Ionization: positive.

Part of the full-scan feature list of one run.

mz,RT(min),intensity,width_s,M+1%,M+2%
113.965,1.88,3.7e1,15,-,-
524.189,1.88,2.3e1,5,-,-
269.562,1.88,1.1e1,4,-,-
346.054,1.89,6.3e1,4,-,-
298.561,1.89,3.1e1,4,-,-
184.090,1.89,1.5e1,5,-,-
269.557,1.89,1.1e1,3,-,-
269.158,1.89,4.9e1,4,-,-
290.131,1.89,2.2e1,5,-,-
241.154,1.91,5.7e1,14,-,-
143.122,1.91,1.1e1,4,-,-
142.047,1.92,3.1e1,4,-,-
170.045,1.93,6.5e1,4,-,-
169.010,1.93,3.8e1,4,-,-
260.159,1.97,4.4e1,3,-,-
133.105,1.98,4.2e1,4,-,-
121.064,1.98,3.1e1,3,-,-
137.061,1.99,2.2e1,4,-,-
116.070,2.03,2.4e1,4,-,-
133.103,2.04,6.5e1,4,-,-
284.099,2.04,5.6e1,5,-,-
116.066,2.04,2.0e1,6,-,-
186.961,2.05,1.7e1,7,-,-
141.051,2.06,1.0e1,3,-,-
239.112,2.09,1.3e1,3,-,-
143.118,2.10,1.8e1,3,-,-
114.970,2.10,1.5e1,3,-,-
241.156,2.11,3.1e1,9,-,-
158.005,2.12,1.1e1,5,-,-
422.100,2.16,3.0e1,3,-,-
369.053,2.16,1.2e1,3,-,-
478.110,2.16,4.0e1,3,-,-
203.138,2.16,1.8e1,3,-,-
112.962,2.17,1.5e1,4,-,-
166.084,2.17,1.1e1,5,-,-
320.050,2.17,1.0e1,3,-,-
322.086,2.18,1.1e1,6,-,-
132.098,2.19,1.5e1,4,-,-
130.966,2.20,4.1e1,23,-,-
158.960,2.21,6.5e1,17,-,-
113.963,2.22,5.0e1,16,-,-
173.078,2.22,1.3e1,3,-,-
269.108,2.24,2.5e1,4,-,-
413.078,2.24,1.1e1,4,-,-
112.957,2.26,1.4e1,4,-,-
160.074,2.27,4.9e1,3,-,-
335.130,2.27,5.5e1,3,-,-
351.106,2.27,3.5e1,4,-,-
356.017,2.30,4.2e1,3,-,-
130.963,2.30,3.7e1,5,-,-
109.026,2.31,1.9e1,3,-,-
189.119,2.32,2.8e1,3,-,-
283.130,2.33,3.0e1,3,-,-
111.015,2.33,1.1e1,4,-,-
139.036,2.34,1.4e1,4,-,-
115.961,2.34,1.1e1,4,-,-
112.957,2.36,1.3e1,10,-,-
186.955,2.37,2.4e1,5,-,-
297.103,2.37,2.2e1,3,-,-
158.002,2.37,1.7e1,8,-,-
271.067,2.38,3.2e1,3,-,-
143.957,2.38,1.0e1,2,-,-
179.049,2.39,3.7e1,5,-,-
128.951,2.40,5.0e1,42,-,-
130.967,2.40,3.9e1,7,-,-
114.970,2.40,1.5e1,4,-,-
305.120,2.43,5.6e1,3,-,-
121.084,2.43,1.8e1,4,-,-
169.046,2.45,2.6e1,4,-,-
281.107,2.45,1.8e1,2,-,-
138.053,2.45,1.7e1,5,-,-
215.146,2.45,1.3e1,6,-,-
112.016,2.46,1.0e1,4,-,-
130.962,2.47,4.3e1,5,-,-
275.106,2.47,1.4e1,4,-,-
215.134,2.49,1.2e1,4,-,-
158.001,2.50,1.7e1,4,-,-
111.019,2.50,1.6e1,11,-,-
279.100,2.52,2.0e1,3,-,-
131.047,2.55,7.5e1,4,-,-
322.213,2.55,2.2e1,3,-,-
745.380,2.55,1.6e1,4,-,-
149.058,2.55,3.9e1,2,-,-
103.054,2.55,3.5e1,4,-,-
452.172,2.56,3.0e1,4,-,-
137.059,2.58,5.0e1,4,-,-
195.121,2.59,1.9e1,3,-,-
380.145,2.59,1.5e1,3,-,-
434.160,2.60,5.1e1,5,-,-
338.098,2.60,3.5e1,6,-,-
368.093,2.62,6.5e1,3,-,-
221.080,2.62,1.6e1,4,-,-
317.179,2.63,1.7e1,5,-,-
308.083,2.64,4.7e1,4,-,-
169.049,2.65,2.4e1,4,-,-
195.125,2.66,3.0e1,3,-,-
114.971,2.66,1.3e1,8,-,-
227.104,2.66,2.7e1,3,-,-
115.967,2.66,1.2e1,4,-,-
382.162,2.67,2.6e1,5,-,-
171.059,2.67,2.3e1,3,18,-
186.956,2.67,2.3e1,13,-,-
139.028,2.68,1.4e1,5,-,-
441.146,2.70,6.5e1,3,-,-
422.156,2.70,3.7e1,5,-,-
141.957,2.70,3.6e1,6,-,-
242.099,2.70,3.0e1,4,-,-
128.952,2.78,5.2e1,7,-,-
159.027,2.78,2.5e1,4,-,-
186.958,2.79,2.2e1,3,-,-
145.930,2.82,1.0e1,6,-,-
159.029,2.85,2.7e1,3,-,-
111.021,2.85,1.8e1,4,-,-
132.101,2.85,1.5e1,3,-,-
259.041,2.86,5.8e1,4,23,-
186.956,2.87,2.7e1,5,-,-
143.113,2.88,1.1e1,3,-,-
111.980,2.90,1.3e1,5,-,-
363.161,2.91,6.3e1,3,-,-
179.126,2.92,1.7e1,3,-,-
130.966,2.93,4.3e1,49,-,-
314.182,2.93,2.3e1,2,-,-
168.065,2.94,3.1e1,3,-,-
343.212,2.94,1.1e1,4,-,-
114.970,2.94,1.1e1,4,-,-
157.083,2.99,1.3e1,4,-,-
112.957,2.99,1.2e1,5,-,-
158.001,3.00,1.4e1,7,-,-
298.093,3.04,7.4e1,4,-,-
115.965,3.04,1.1e1,4,-,-
111.979,3.04,1.2e1,5,-,-
111.018,3.09,2.3e1,24,-,-
115.970,3.10,1.4e1,5,-,-
141.959,3.10,4.0e1,10,-,-
229.150,3.12,5.9e1,9,-,-
379.143,3.12,1.9e1,4,-,-
157.084,3.13,3.0e1,4,-,-
158.004,3.15,1.2e1,4,-,-
111.982,3.15,1.2e1,4,-,-
143.956,3.15,1.1e1,5,-,-
186.954,3.16,2.6e1,5,-,-
128.951,3.17,4.5e1,20,-,-
303.146,3.19,2.2e1,5,-,-
146.058,3.20,5.1e1,4,-,-
321.146,3.20,1.4e1,5,-,-
146.062,3.20,2.8e1,4,-,-
115.964,3.21,1.0e1,5,-,-
483.042,3.22,5.2e1,3,-,-
420.148,3.22,3.3e1,3,-,-
114.970,3.22,1.2e1,3,-,-
114.965,3.23,1.2e1,4,-,-
743.197,3.24,2.9e1,4,-,-
177.051,3.25,2.7e1,3,-,-
237.121,3.25,2.4e1,3,-,-
141.961,3.26,3.2e1,4,-,-
338.086,3.29,4.7e1,4,-,-
359.223,3.31,3.5e1,3,-,-
169.050,3.32,2.1e1,4,-,-
374.220,3.32,1.7e1,4,-,-
195.059,3.33,1.9e1,4,-,-
205.089,3.35,1.8e1,5,-,-
114.968,3.36,1.3e1,13,-,-
113.963,3.37,5.9e1,81,-,-
599.166,3.37,5.1e1,6,-,-
563.111,3.37,1.0e1,5,-,-
581.142,3.38,2.8e1,5,-,-
551.904,3.39,1.7e1,3,-,-
112.957,3.39,1.5e1,4,-,-
524.718,3.39,1.1e1,4,-,-
743.200,3.40,2.1e1,4,-,-
141.959,3.41,3.1e1,6,-,-
186.954,3.41,2.8e1,15,-,-
147.044,3.42,1.7e1,4,-,-
130.965,3.44,4.6e1,16,-,-
158.002,3.46,1.2e1,3,-,-
787.227,3.47,7.0e1,2,-,-
112.954,3.48,1.3e1,4,-,-
111.983,3.48,1.4e1,8,-,-
111.018,3.52,2.2e1,11,-,-
141.959,3.53,3.0e1,6,-,-
457.103,3.55,5.2e1,4,-,-
744.211,3.55,1.6e1,4,-,-
117.091,3.56,7.0e1,2,-,-
279.139,3.56,6.7e1,5,-,-
127.073,3.56,5.3e1,3,-,-
619.102,3.60,2.4e1,3,-,-
436.168,3.61,4.9e1,11,-,-
597.140,3.61,3.7e1,5,-,-
158.002,3.62,1.6e1,8,-,-
467.119,3.66,6.9e1,5,-,-
112.961,3.66,1.0e1,5,-,-
141.958,3.69,3.2e1,12,-,-
111.019,3.69,2.8e1,13,-,-
114.971,3.69,1.7e1,4,-,-
128.948,3.70,4.2e1,14,-,-
616.255,3.71,2.0e1,2,-,-
130.965,3.74,4.9e1,27,-,-
112.015,3.74,1.3e1,4,-,-
169.975,3.74,1.3e1,5,-,-
145.927,3.75,1.5e1,3,-,-
